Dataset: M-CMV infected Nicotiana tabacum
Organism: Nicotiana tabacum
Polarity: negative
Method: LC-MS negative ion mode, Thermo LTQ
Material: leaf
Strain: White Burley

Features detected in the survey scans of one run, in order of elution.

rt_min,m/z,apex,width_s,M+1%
5.39,170.3,1.3e3,2,-
5.39,736.9,1.3e3,4,-
5.39,569.5,8.7e2,8,-
5.40,652.9,4.8e3,3,-
5.40,739.7,4.0e3,2,-
5.40,737.6,2.8e3,2,-
5.40,725.6,2.7e3,6,-
5.40,755.7,2.6e3,4,-
5.40,497.5,2.2e3,4,-
5.40,982.3,1.9e3,3,-
5.40,981.4,1.4e3,2,-
5.40,880.7,9.9e2,4,-
5.41,555.0,5.0e3,2,-
5.41,637.2,4.1e3,2,-
5.41,172.4,3.5e3,5,-
5.41,218.3,3.0e3,2,-
5.41,533.3,1.5e3,2,-
5.41,829.5,1.3e3,2,-
5.41,798.4,1.2e3,4,-
5.41,585.4,1.1e3,9,-
5.41,619.8,9.2e2,3,-
5.41,745.0,4.5e3,2,-
5.41,351.4,4.0e3,4,-
5.41,609.3,4.0e3,3,-
5.41,728.5,2.0e3,4,-
5.41,868.2,1.6e3,4,-
5.42,529.5,5.2e3,2,-
5.42,691.5,4.9e3,5,-
5.42,441.5,4.4e3,2,-
5.42,639.7,4.0e3,3,-
5.42,265.4,3.3e3,2,-
5.42,763.6,3.3e3,2,51
5.42,808.6,2.4e3,6,-
5.42,804.0,2.1e3,3,-
5.42,111.1,1.8e3,6,-
5.42,547.4,1.7e3,5,-
5.42,288.2,1.6e3,2,-
5.42,772.5,1.3e3,4,-
5.43,863.0,5.3e3,4,-
5.43,286.2,4.1e3,2,-
5.43,664.9,3.2e3,4,-
5.43,822.7,2.4e3,4,-
5.43,626.9,2.2e3,4,-
5.43,541.4,2.1e3,2,-
5.43,618.8,2.0e3,6,-
5.43,422.6,2.0e3,6,-
5.43,877.7,1.5e3,5,-
5.43,703.6,1.5e3,7,-
5.43,545.7,1.0e3,4,-
5.44,673.7,2.6e3,5,-
5.44,674.5,2.2e3,3,-
5.44,392.7,2.1e3,6,-
5.44,726.7,2.0e3,7,-
5.44,825.7,1.4e3,8,-
5.44,747.6,5.2e3,8,-
5.44,692.6,4.3e3,8,-
5.44,907.7,3.5e3,2,-
5.44,957.4,3.4e3,9,92
5.44,778.6,2.1e3,8,-
5.44,649.6,2.1e3,11,-
5.44,855.5,1.5e3,3,-
5.44,382.7,1.3e3,2,-
5.44,438.5,1.1e3,5,-
5.44,491.5,9.5e2,3,-
5.45,818.4,4.2e3,7,-
5.45,982.4,2.7e3,7,-
5.45,457.5,1.9e3,5,-
5.45,690.7,1.9e3,5,-
5.45,923.7,1.7e3,6,-
5.45,479.5,1.6e3,4,-
5.45,650.3,1.3e3,3,-
5.45,617.7,1.1e3,4,-
5.46,894.4,4.0e3,4,-
5.46,694.9,3.1e3,9,-
5.46,435.5,2.4e3,4,-
5.46,512.6,1.8e3,4,-
5.46,729.7,1.8e3,10,-
5.46,429.4,1.6e3,5,-
5.46,756.7,1.5e3,4,-
5.46,980.5,1.3e3,3,-
5.46,232.3,1.2e3,6,-
5.47,746.7,4.5e3,9,-
5.47,636.7,4.2e3,4,-
5.47,226.3,3.5e3,4,-
5.47,383.9,3.2e3,3,-
5.47,840.9,2.7e3,4,-
5.47,837.7,2.7e3,1,-
5.47,219.3,2.0e3,9,-
5.47,551.7,1.9e3,11,-
5.47,549.5,1.9e3,11,-
5.47,828.4,1.6e3,8,-
5.47,148.1,1.4e3,8,-
5.47,827.1,1.4e3,4,-
5.47,493.5,1.4e3,11,-
5.47,921.5,1.4e3,9,-
5.47,231.2,1.2e3,3,-
5.47,850.5,9.7e2,6,-
5.47,471.5,3.6e3,3,-
5.47,637.6,3.6e3,8,-
5.47,499.5,3.4e3,2,-
5.47,882.1,2.2e3,3,-
5.47,735.7,2.1e3,2,-
5.47,864.4,1.8e3,5,-
5.47,814.9,1.6e3,3,-
5.47,787.8,1.3e3,5,-
5.47,465.6,1.1e3,3,-
5.47,247.3,8.8e2,3,-
5.47,197.2,8.5e2,4,-
5.48,838.4,3.0e3,3,-
5.48,783.7,2.6e3,2,48
5.48,608.9,2.0e3,4,-
5.48,959.5,1.9e3,5,-
5.48,742.7,1.6e3,8,-
5.48,421.6,1.5e3,8,-
5.48,796.6,1.5e3,8,-
5.48,994.8,1.2e3,6,-
5.48,892.7,1.2e3,6,-
5.49,327.4,5.1e3,4,-
5.49,893.9,3.8e3,3,-
5.49,395.4,3.7e3,3,-
5.49,249.3,3.5e3,3,-
5.49,822.5,3.4e3,13,-
5.49,611.3,2.7e3,2,-
5.49,625.1,2.3e3,3,-
5.49,829.8,2.3e3,4,-
5.49,920.6,2.1e3,3,-
5.49,726.4,2.1e3,2,-
5.49,857.6,1.5e3,8,-
5.49,785.6,1.2e3,8,-
5.49,233.2,9.7e2,4,-
5.49,613.3,3.7e3,2,-
5.49,824.7,3.0e3,7,-
5.49,317.6,2.7e3,4,-
5.49,581.6,2.2e3,3,-
5.49,837.2,1.7e3,4,-
5.49,971.3,1.7e3,4,-
5.49,200.2,1.1e3,7,-
5.49,118.0,9.2e2,4,-
5.50,248.3,5.3e3,1,-
5.50,291.3,4.9e3,3,-
5.50,328.6,3.8e3,9,-
5.50,557.6,2.3e3,3,-
5.50,376.4,1.7e3,4,-
5.50,838.9,1.5e3,3,-
5.50,941.9,1.5e3,4,-
5.50,127.0,1.4e3,19,-
5.50,153.1,1.4e3,4,-
5.50,100.1,1.4e3,5,-
5.50,250.3,1.2e3,3,-
5.50,141.1,1.0e3,9,-
5.50,128.0,9.5e2,3,-
5.51,371.2,5.1e3,9,-
5.51,597.5,3.4e3,3,-
5.51,563.7,1.9e3,4,-
5.51,623.4,1.3e3,3,-
5.51,390.4,1.3e3,9,-
5.51,515.5,1.3e3,8,-
5.52,487.4,3.6e3,2,-
5.52,748.7,3.3e3,10,-
5.52,721.6,3.2e3,6,-
5.52,673.6,3.1e3,3,-
5.52,609.4,3.0e3,3,-
5.52,372.4,2.9e3,4,-
5.52,734.8,2.8e3,2,-
5.52,523.5,2.5e3,2,-
5.52,879.7,2.2e3,18,-
5.52,891.8,1.8e3,5,-
5.52,335.4,1.4e3,6,-
5.52,418.5,3.8e3,41,-
5.52,478.5,3.6e3,3,-
5.52,868.6,2.9e3,3,-
5.52,608.5,1.8e3,5,-
5.52,550.7,1.7e3,11,-
5.52,781.6,1.7e3,3,-
5.52,771.7,1.6e3,3,-
5.52,769.6,1.4e3,4,-
5.52,315.5,1.2e3,3,-
5.52,633.8,1.2e3,4,-
5.52,208.2,8.7e2,2,-
5.53,321.4,4.8e3,2,-
5.53,435.5,4.8e3,3,-
5.53,957.6,2.9e3,3,-
5.53,707.6,2.9e3,6,-
5.53,369.5,2.7e3,3,-
5.53,865.6,2.4e3,7,-
5.53,897.5,2.1e3,5,-
5.53,539.5,1.7e3,2,-
5.53,465.4,1.6e3,2,-
5.53,169.1,1.6e3,7,-
5.53,999.3,1.4e3,4,-
5.53,687.8,1.3e3,4,-
5.53,736.9,8.9e2,5,-
5.54,817.6,5.1e3,17,-
5.54,354.3,4.2e3,11,-
5.54,904.6,3.5e3,2,76
5.54,391.4,2.2e3,7,-
5.54,349.4,2.1e3,5,-
5.54,856.7,1.8e3,5,-
5.54,392.7,1.6e3,2,-
5.54,214.3,1.3e3,3,-
